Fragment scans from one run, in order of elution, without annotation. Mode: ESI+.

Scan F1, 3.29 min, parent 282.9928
85.9792 [0.093]; 119.0055 [0.052]; 128.0121 [0.087]; 135.0448 [0.061]; 137.0183 [0.266]; 146.0236 [0.198];
163.0372 [0.157]; 200.0251 [0.387]; 201.0491 [0.083]; 209.0283 [1.000]

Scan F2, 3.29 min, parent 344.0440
137.0184 [0.117]; 146.0231 [0.076]; 163.0385 [0.113]; 185.0198 [0.436]; 200.0240 [0.381]; 203.0323 [0.077];
209.0283 [1.000]; 210.0288 [0.067]; 218.0307 [0.063]; 272.0336 [0.085]

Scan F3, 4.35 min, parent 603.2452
212.0484 [0.028]; 275.0383 [0.038]; 275.1621 [0.057]; 291.1568 [0.042]; 293.1716 [0.625]; 294.1765 [0.093];
333.0628 [1.000]; 334.0656 [0.139]; 335.0422 [0.184]; 336.0454 [0.028]

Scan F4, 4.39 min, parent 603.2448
212.0473 [0.094]; 275.0379 [0.041]; 275.1604 [0.109]; 276.1635 [0.044]; 291.1534 [0.100]; 293.1720 [0.521];
294.1731 [0.099]; 333.0630 [1.000]; 334.0644 [0.233]; 335.0443 [0.283]

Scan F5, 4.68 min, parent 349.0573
96.0548 [0.097]; 110.9860 [0.100]; 137.0609 [0.053]; 141.0512 [0.182]; 163.0390 [0.856]; 164.0425 [0.058];
167.1095 [0.064]; 212.0479 [1.000]; 213.0512 [0.081]; 275.0298 [0.064]

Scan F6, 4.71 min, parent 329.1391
70.9956 [0.193]; 99.0254 [0.145]; 102.9667 [0.162]; 104.9819 [0.208]; 116.9818 [0.092]; 134.9930 [1.000];
136.9895 [0.119]; 137.0601 [0.089]; 145.0140 [0.224]; 163.0379 [0.231]

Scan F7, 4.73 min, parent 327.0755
70.9952 [0.165]; 73.0120 [0.043]; 99.0261 [0.122]; 102.9657 [0.120]; 104.9820 [0.205]; 111.0251 [0.094];
134.9927 [1.000]; 136.9888 [0.108]; 145.0142 [0.157]; 163.0384 [0.300]

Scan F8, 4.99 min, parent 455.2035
119.0479 [0.076]; 121.0637 [0.074]; 137.0594 [1.000]; 138.0665 [0.111]; 147.0428 [0.586]; 179.0695 [0.563];
283.0949 [0.068]; 293.1700 [0.115]; 453.1851 [0.198]; 455.2010 [0.441]

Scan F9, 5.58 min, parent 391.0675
110.9866 [0.105]; 138.0650 [0.233]; 139.0719 [0.090]; 163.0407 [0.084]; 183.0618 [0.105]; 194.0386 [0.117];
254.0578 [1.000]; 255.0999 [0.088]; 257.0263 [0.150]; 331.0462 [0.112]

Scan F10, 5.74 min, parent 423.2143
133.1025 [0.012]; 137.0590 [0.032]; 163.0395 [0.032]; 185.0208 [0.271]; 186.0251 [0.022]; 200.0220 [0.008];
203.0292 [0.022]; 220.0935 [0.011]; 405.2024 [0.024]; 423.2142 [1.000]

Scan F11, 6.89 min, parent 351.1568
163.0404 [0.103]; 164.0415 [0.139]; 165.0433 [0.068]; 185.0199 [0.322]; 209.0286 [0.084]; 255.0119 [0.090];
256.0180 [0.063]; 321.1497 [0.050]; 351.1571 [1.000]

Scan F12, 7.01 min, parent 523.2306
167.0673 [0.109]; 184.0732 [0.137]; 185.0194 [0.160]; 294.1441 [0.093]; 301.1802 [0.124]; 361.2002 [0.439];
362.2022 [0.129]; 461.2549 [0.122]; 463.2072 [0.212]; 523.2310 [1.000]

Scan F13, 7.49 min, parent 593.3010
163.0388 [0.153]; 209.0277 [0.088]; 220.0930 [0.488]; 292.1038 [0.320]; 301.1092 [0.560]; 310.1158 [0.147];
321.1787 [0.090]; 402.1945 [1.000]; 402.6970 [0.600]; 403.1966 [0.153]

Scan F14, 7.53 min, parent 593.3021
163.0386 [0.194]; 220.0934 [0.716]; 229.0949 [0.135]; 292.1029 [0.344]; 301.1086 [0.607]; 310.1139 [0.193];
399.0370 [0.108]; 402.1955 [1.000]; 402.6958 [0.541]; 403.1999 [0.172]

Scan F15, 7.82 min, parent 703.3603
185.0242 [0.048]; 319.1344 [0.055]; 403.1894 [0.169]; 404.1908 [0.047]; 405.2053 [1.000]; 405.2862 [0.032];
406.2040 [0.271]; 407.2100 [0.043]; 407.2764 [0.044]; 419.2189 [0.045]

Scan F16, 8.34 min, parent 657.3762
147.0795 [0.046]; 185.0206 [0.033]; 191.1052 [0.034]; 230.1674 [0.042]; 421.2064 [0.040]; 427.2836 [0.094];
428.2927 [0.054]; 495.3472 [0.060]; 496.3455 [0.049]; 657.3757 [1.000]

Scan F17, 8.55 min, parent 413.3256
275.1650 [0.041]; 411.2878 [0.405]; 413.3242 [1.000]

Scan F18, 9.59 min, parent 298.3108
107.0859 [0.038]; 163.0386 [0.280]; 298.3110 [1.000]

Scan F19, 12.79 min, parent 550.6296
550.5376 [0.036]; 550.6296 [1.000]

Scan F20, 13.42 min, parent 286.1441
115.0534 [0.181]; 135.0443 [0.417]; 143.0474 [0.214]; 171.0444 [0.120]; 190.8741 [0.113]; 201.0547 [1.000];
202.0585 [0.128]; 208.8801 [0.149]; 226.8950 [0.266]; 286.1461 [0.093]

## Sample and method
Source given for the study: food metagenome
MS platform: maXis
Extract: ethanol-water (19:1)
Method: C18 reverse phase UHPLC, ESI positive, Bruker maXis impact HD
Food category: food_source_plant
Material: Asafoetida_powder
Setting: solid material, frozen
Data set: GFOP - Food - Beverage - Data set 1
Accession: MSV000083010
